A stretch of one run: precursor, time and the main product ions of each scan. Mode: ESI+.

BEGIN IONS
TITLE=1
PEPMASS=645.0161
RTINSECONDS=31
161.082 100
306.861 57
378.127 50
400.972 43
428.932 55
470.787 43
471.004 38
508.958 57
525.947 64
584.290 38
596.764 55
604.154 95
614.341 90
628.730 38
END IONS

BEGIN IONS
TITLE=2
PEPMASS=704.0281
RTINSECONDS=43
86.094 8
359.243 7
370.922 7
424.887 7
470.736 8
519.995 6
548.139 5
556.789 6
556.816 6
576.869 5
585.889 10
602.016 9
603.024 10
607.187 8
621.638 7
643.956 16
644.015 100
645.022 15
646.023 6
649.399 8
655.402 7
674.696 7
END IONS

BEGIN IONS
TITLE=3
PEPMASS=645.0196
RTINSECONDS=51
262.891 22
286.873 14
297.915 26
336.902 16
358.104 15
500.809 14
546.887 20
573.189 15
580.757 14
582.017 13
595.888 22
595.998 15
645.016 100
END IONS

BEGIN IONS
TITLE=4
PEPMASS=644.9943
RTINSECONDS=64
340.933 97
367.961 53
424.847 100
486.085 47
514.687 79
522.697 74
544.705 47
596.900 59
599.149 65
603.043 79
612.298 100
618.708 88
641.408 71
END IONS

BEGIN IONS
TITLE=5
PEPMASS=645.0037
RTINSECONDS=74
80.947 73
216.830 71
240.901 46
275.121 100
380.850 59
381.917 66
449.205 41
473.739 61
490.812 46
491.984 78
499.754 63
540.833 46
546.993 41
548.791 51
551.817 49
557.483 98
561.775 66
564.969 85
583.180 73
589.154 49
601.867 100
639.470 41
END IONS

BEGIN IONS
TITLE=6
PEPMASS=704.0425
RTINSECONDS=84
134.998 9
243.975 7
292.930 11
364.778 7
412.191 9
490.330 9
582.004 7
602.017 7
604.324 10
608.740 5
619.856 8
623.984 7
630.505 6
644.005 100
645.019 20
645.062 10
645.217 7
646.018 6
662.919 7
END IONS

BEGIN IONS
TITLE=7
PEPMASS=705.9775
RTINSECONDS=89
83.019 10
102.967 8
197.013 13
283.124 8
414.917 8
453.170 9
549.825 5
562.708 5
589.556 9
599.230 12
602.893 7
603.042 8
622.037 5
632.374 6
638.993 6
644.009 100
644.993 9
646.013 8
658.967 6
664.976 8
671.500 6
END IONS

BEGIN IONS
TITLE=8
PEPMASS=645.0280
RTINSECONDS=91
91.051 55
317.165 47
332.904 53
387.404 100
482.973 43
489.123 64
490.902 38
518.004 66
552.113 47
578.047 77
643.274 36
END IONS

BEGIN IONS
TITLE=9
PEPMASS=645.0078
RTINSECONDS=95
143.052 57
229.921 48
274.838 57
282.992 74
286.821 70
307.999 59
330.866 74
347.184 52
350.839 48
384.178 76
388.891 43
459.942 41
467.164 59
483.337 52
500.895 39
515.937 100
638.676 52
640.474 59
641.469 50
END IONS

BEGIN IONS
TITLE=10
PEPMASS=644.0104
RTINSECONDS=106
152.148 11
290.000 7
357.850 6
384.849 8
416.857 6
417.170 12
423.259 9
470.881 8
498.957 5
544.905 8
602.025 11
603.012 8
640.613 7
644.007 100
END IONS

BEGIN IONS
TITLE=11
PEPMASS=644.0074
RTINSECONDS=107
90.978 4
247.006 5
292.900 5
362.099 4
401.795 4
410.967 4
467.932 4
506.937 3
530.358 6
530.695 9
547.757 4
602.016 9
621.995 5
641.516 5
642.156 5
644.015 100
END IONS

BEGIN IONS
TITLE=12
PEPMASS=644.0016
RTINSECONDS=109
210.958 5
265.947 10
303.720 5
313.193 6
333.908 13
371.853 6
377.069 10
395.965 7
407.795 8
428.918 6
442.823 5
453.991 7
462.829 6
474.003 6
482.482 10
485.868 5
518.789 7
537.760 9
555.169 6
571.079 5
622.053 12
644.010 100
END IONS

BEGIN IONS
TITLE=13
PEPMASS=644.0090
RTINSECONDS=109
160.922 8
225.021 9
375.082 5
394.841 8
402.963 9
442.689 8
449.281 7
472.783 6
485.800 6
486.353 7
525.736 9
582.911 6
586.701 6
603.026 9
622.052 13
629.998 5
642.014 6
644.015 100
END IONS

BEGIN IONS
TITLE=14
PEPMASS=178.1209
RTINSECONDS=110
119.044 7
130.999 12
131.999 12
140.033 11
149.013 8
150.017 8
172.949 5
178.122 100
END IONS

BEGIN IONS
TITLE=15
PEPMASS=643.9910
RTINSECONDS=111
262.886 57
274.809 41
310.990 55
366.898 77
386.947 61
392.925 61
396.370 68
449.825 68
476.875 45
500.157 64
542.810 43
553.117 43
555.023 66
555.276 55
577.179 73
581.688 36
582.763 41
602.920 50
605.477 55
613.925 48
641.001 100
END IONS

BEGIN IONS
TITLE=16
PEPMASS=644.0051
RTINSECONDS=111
307.085 9
321.214 5
333.056 5
358.808 6
382.862 9
386.918 5
419.704 7
423.752 7
424.781 6
432.944 5
542.917 5
550.818 6
556.874 5
580.952 5
581.820 6
602.020 10
603.037 6
610.690 7
612.767 6
620.481 6
641.007 5
644.012 100
END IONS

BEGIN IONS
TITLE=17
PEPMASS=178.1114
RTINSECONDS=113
119.048 77
150.018 48
156.972 38
167.022 100
176.045 38
END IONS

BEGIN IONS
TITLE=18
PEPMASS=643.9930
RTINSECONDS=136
241.052 71
290.917 45
338.208 43
362.917 60
387.014 52
414.789 38
425.955 60
464.934 38
494.889 57
575.853 48
582.076 40
619.958 57
641.006 100
END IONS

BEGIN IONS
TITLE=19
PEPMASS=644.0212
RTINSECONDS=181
303.017 63
314.911 55
377.321 100
430.879 47
433.259 63
435.075 79
453.143 50
472.441 74
508.841 100
520.883 45
532.931 50
538.025 50
549.183 47
552.965 68
559.136 82
598.028 89
600.798 97
610.896 68
612.997 50
616.932 92
619.891 53
641.000 58
END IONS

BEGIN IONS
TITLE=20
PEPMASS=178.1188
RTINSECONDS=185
84.961 13
101.100 10
119.047 19
121.047 7
148.026 8
149.008 11
152.984 7
153.979 9
154.075 9
157.003 6
167.023 5
178.122 100
END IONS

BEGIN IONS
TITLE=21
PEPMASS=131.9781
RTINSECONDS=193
84.961 14
86.096 100
97.012 12
113.959 14
116.057 16
117.064 19
122.018 9
END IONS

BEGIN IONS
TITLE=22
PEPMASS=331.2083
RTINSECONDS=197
79.051 3
95.088 5
125.140 3
179.081 4
195.017 3
240.997 3
263.062 6
281.911 4
283.015 2
329.191 11
331.211 100
END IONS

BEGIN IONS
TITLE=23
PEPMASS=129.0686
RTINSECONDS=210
86.014 6
95.084 7
101.109 8
116.971 7
129.070 100
END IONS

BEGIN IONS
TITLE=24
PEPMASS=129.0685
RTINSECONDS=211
86.021 7
124.933 7
129.070 100
END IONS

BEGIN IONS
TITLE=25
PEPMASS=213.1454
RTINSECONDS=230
83.086 7
115.005 5
125.973 7
131.004 8
162.006 6
193.106 8
195.115 20
195.960 8
196.124 6
198.113 11
213.146 100
END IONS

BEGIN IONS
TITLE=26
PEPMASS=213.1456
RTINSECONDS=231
112.073 6
133.083 8
145.103 5
152.945 9
152.975 6
195.123 26
213.144 100
END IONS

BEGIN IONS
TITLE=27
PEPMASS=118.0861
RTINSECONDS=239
117.068 11
118.085 100
END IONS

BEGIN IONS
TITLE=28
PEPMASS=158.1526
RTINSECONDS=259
74.933 8
102.092 19
106.971 5
106.992 5
111.078 6
114.945 7
128.029 7
128.058 7
128.947 9
129.069 13
131.085 8
140.107 7
145.938 5
151.981 7
158.152 100
END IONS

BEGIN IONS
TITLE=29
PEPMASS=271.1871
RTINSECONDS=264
155.978 7
157.120 6
166.909 7
188.876 5
192.917 10
200.035 4
211.168 6
226.221 6
230.948 7
246.982 8
253.161 4
260.013 6
269.198 7
271.187 100
END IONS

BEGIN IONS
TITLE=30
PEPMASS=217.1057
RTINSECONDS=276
84.057 9
91.054 18
117.064 9
128.067 11
133.966 9
134.887 7
141.069 7
148.096 7
151.981 7
154.054 9
203.086 5
204.098 5
210.972 8
217.103 100
END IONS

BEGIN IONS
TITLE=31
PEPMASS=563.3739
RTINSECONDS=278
173.007 13
174.872 6
180.031 8
212.012 8
223.167 9
335.166 9
365.089 6
408.869 7
419.084 6
433.934 6
453.003 9
466.918 6
503.084 7
505.329 7
516.128 8
519.231 11
560.409 9
561.069 5
563.380 100
END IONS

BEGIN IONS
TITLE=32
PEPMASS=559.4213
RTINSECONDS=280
117.090 39
118.094 22
163.999 22
175.129 59
233.183 25
234.178 49
236.057 19
257.114 21
291.216 24
292.213 20
299.176 26
318.031 31
331.014 24
479.490 24
483.143 24
483.303 18
483.344 21
500.985 22
514.047 18
541.313 21
541.396 100
542.402 44
END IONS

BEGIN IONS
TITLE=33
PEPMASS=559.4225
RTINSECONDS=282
117.091 71
175.135 59
176.063 14
233.173 26
236.186 12
291.210 10
325.323 16
350.257 13
367.214 10
368.289 13
384.846 16
397.784 13
402.914 14
408.276 12
415.221 15
492.072 12
506.044 11
538.510 17
541.395 100
542.400 56
557.375 12
559.429 36
END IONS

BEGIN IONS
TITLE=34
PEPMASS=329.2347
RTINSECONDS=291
76.105 98
174.989 100
184.208 49
186.827 40
201.092 49
229.079 44
250.921 58
257.108 58
260.204 58
271.101 33
286.100 47
287.204 40
295.015 40
307.004 73
END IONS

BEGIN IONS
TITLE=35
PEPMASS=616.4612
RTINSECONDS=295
241.945 74
245.939 100
246.916 66
252.008 43
252.927 51
265.946 47
267.947 75
271.932 49
274.930 41
285.954 51
287.942 61
289.940 78
290.930 94
291.943 64
307.958 44
309.035 45
331.948 49
393.972 41
407.882 44
475.982 43
540.001 96
616.470 62
END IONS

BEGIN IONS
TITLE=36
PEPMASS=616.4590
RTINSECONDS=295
142.938 30
175.138 58
210.937 37
217.097 29
227.929 40
245.940 43
246.922 68
247.937 88
250.913 33
267.939 70
287.948 64
289.944 45
331.950 32
334.933 35
393.970 64
434.974 31
457.987 40
475.982 52
540.005 100
563.984 29
612.417 31
616.464 48
END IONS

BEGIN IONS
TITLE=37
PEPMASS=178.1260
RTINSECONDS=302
97.987 70
115.984 37
119.046 100
120.052 30
121.049 41
128.950 67
167.021 52
END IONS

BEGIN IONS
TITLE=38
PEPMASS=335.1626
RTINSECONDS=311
89.058 7
109.098 8
159.043 8
209.045 7
225.058 8
243.078 11
254.105 6
291.147 6
306.165 5
317.042 7
318.211 5
323.015 6
324.233 10
331.169 6
333.039 6
333.178 6
335.158 100
END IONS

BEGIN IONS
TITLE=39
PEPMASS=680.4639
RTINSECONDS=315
83.049 3
89.058 3
162.993 4
190.121 5
236.854 5
279.057 5
338.807 3
371.191 5
401.244 5
526.391 4
529.680 5
530.896 5
561.242 4
576.020 4
605.407 4
622.023 4
631.928 6
638.031 4
643.017 4
676.520 4
677.524 4
680.468 100
END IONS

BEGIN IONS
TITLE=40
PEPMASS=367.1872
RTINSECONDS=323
157.108 5
167.108 12
172.937 5
189.046 5
204.928 8
235.125 7
254.172 9
264.308 8
269.764 6
289.075 5
292.887 5
293.954 12
321.147 8
335.850 7
339.212 6
345.107 8
351.255 5
365.131 5
365.188 16
367.185 100
END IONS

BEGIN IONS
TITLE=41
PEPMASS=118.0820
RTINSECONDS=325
91.053 9
115.055 5
118.085 100
END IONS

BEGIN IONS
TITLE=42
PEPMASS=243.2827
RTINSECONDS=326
85.102 100
99.118 37
167.085 42
202.108 42
228.089 52
END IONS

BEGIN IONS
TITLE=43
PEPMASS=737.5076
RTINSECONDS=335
117.092 7
279.026 3
287.024 2
370.956 4
390.226 2
392.971 4
400.826 2
443.083 2
553.148 2
568.972 2
582.935 2
588.921 2
627.085 3
677.348 3
689.912 3
716.510 3
733.409 2
734.388 2
734.562 2
735.558 3
737.499 100
END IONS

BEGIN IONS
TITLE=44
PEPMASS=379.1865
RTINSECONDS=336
89.058 12
99.114 8
133.089 11
177.159 11
259.208 10
300.847 7
319.126 7
319.168 5
322.058 10
325.897 6
331.223 8
337.209 6
338.206 9
345.131 6
357.230 6
360.009 9
363.316 6
367.094 9
377.157 12
377.209 6
379.190 100
END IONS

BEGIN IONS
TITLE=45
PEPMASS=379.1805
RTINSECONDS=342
83.084 45
130.059 64
151.097 55
164.062 40
167.110 49
202.948 40
205.046 55
217.084 38
229.218 62
236.015 55
239.155 68
241.040 40
254.852 38
295.965 51
306.829 43
326.966 77
333.080 100
337.981 55
355.214 55
359.147 38
377.193 49
377.256 43
END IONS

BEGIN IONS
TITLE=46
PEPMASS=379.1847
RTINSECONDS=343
99.115 4
117.079 10
139.032 6
176.081 5
212.928 6
227.127 4
246.107 4
275.025 6
300.043 3
301.132 4
331.215 4
335.090 7
363.304 4
377.157 8
377.226 4
379.186 100
END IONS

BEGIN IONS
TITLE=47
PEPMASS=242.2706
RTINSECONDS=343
85.103 93
100.120 100
172.082 96
213.969 74
END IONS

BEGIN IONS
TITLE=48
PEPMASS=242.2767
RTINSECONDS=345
85.100 100
127.967 38
133.086 54
133.979 32
174.989 41
183.175 45
193.034 38
214.936 55
224.885 46
END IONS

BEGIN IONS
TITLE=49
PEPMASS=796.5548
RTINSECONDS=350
80.950 13
120.080 15
121.102 11
197.080 14
299.848 12
302.979 13
326.185 22
475.951 15
494.991 12
513.049 17
582.334 22
590.360 16
626.919 14
641.623 11
642.390 39
646.734 17
670.836 13
680.482 11
765.587 12
775.558 17
787.125 13
796.549 100
END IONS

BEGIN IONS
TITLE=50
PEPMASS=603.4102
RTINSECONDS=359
84.045 7
89.057 9
149.007 12
152.891 6
162.076 9
163.088 7
178.910 6
205.137 9
279.203 9
312.944 10
341.302 6
381.243 6
456.198 7
519.997 8
529.218 6
530.903 9
559.782 7
561.018 6
572.977 10
596.330 7
600.486 6
603.402 100
END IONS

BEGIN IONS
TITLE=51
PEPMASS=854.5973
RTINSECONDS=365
86.087 11
134.926 9
203.031 11
221.133 10
231.138 11
277.926 8
286.994 7
302.273 12
348.200 9
349.175 7
472.743 7
522.202 10
529.758 15
605.186 11
618.087 7
628.727 9
685.579 10
699.849 7
771.345 7
844.327 8
851.584 7
854.585 100
END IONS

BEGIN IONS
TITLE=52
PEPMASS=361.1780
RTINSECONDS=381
157.879 11
190.152 7
195.122 7
297.831 7
305.034 5
311.026 6
359.147 7
359.358 4
361.177 100
END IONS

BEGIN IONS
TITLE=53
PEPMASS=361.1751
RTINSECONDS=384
113.023 5
131.003 8
163.076 7
167.049 8
168.095 8
218.955 5
238.293 10
251.235 9
257.130 7
262.889 11
264.166 6
299.277 5
327.265 6
359.008 8
359.151 6
359.199 5
359.223 7
361.172 100
END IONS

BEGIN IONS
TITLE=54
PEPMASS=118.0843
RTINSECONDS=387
90.901 4
118.085 100
END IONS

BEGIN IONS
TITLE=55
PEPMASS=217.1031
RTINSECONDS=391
118.080 7
187.997 6
191.099 7
191.965 7
193.926 9
202.095 8
205.144 15
217.105 100
END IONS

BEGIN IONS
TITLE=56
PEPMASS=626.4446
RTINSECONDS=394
245.938 9
247.932 7
252.986 4
259.135 4
270.921 5
274.932 4
287.949 4
289.948 4
332.957 4
351.961 5
393.968 5
414.984 4
479.003 4
541.014 10
542.017 5
559.026 5
622.035 8
623.033 100
623.353 6
623.490 4
624.034 24
626.450 8
END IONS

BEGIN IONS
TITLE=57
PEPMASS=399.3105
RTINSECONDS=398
140.993 43
199.077 76
229.050 38
233.081 43
253.166 60
295.138 60
299.156 43
326.799 52
365.981 100
379.311 40
380.309 52
397.253 45
397.290 81
END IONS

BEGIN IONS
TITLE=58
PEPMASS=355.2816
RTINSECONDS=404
75.025 7
93.040 5
95.011 7
101.041 5
115.035 3
119.085 3
131.092 6
147.115 4
167.111 3
176.117 4
195.097 4
230.136 8
237.187 3
240.033 6
257.136 3
272.863 4
313.289 9
331.304 19
331.706 6
332.295 3
353.287 13
355.279 100
END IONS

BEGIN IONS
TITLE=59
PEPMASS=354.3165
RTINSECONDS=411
76.023 17
77.004 36
91.053 28
95.016 34
99.062 19
122.069 15
131.088 24
141.071 18
149.101 14
190.126 13
253.157 17
295.287 15
308.183 18
313.290 40
314.294 15
331.301 89
332.309 41
352.152 14
354.318 100
END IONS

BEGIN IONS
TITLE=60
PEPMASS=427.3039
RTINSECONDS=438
115.034 6
180.097 5
285.121 3
301.135 5
336.325 6
400.905 5
406.934 5
411.271 3
424.494 5
427.303 100
END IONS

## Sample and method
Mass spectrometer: maXis
Study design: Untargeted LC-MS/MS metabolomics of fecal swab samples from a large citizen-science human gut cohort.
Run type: blank
Study: AmericanGut3K dataset
Tags: Fecal
MassIVE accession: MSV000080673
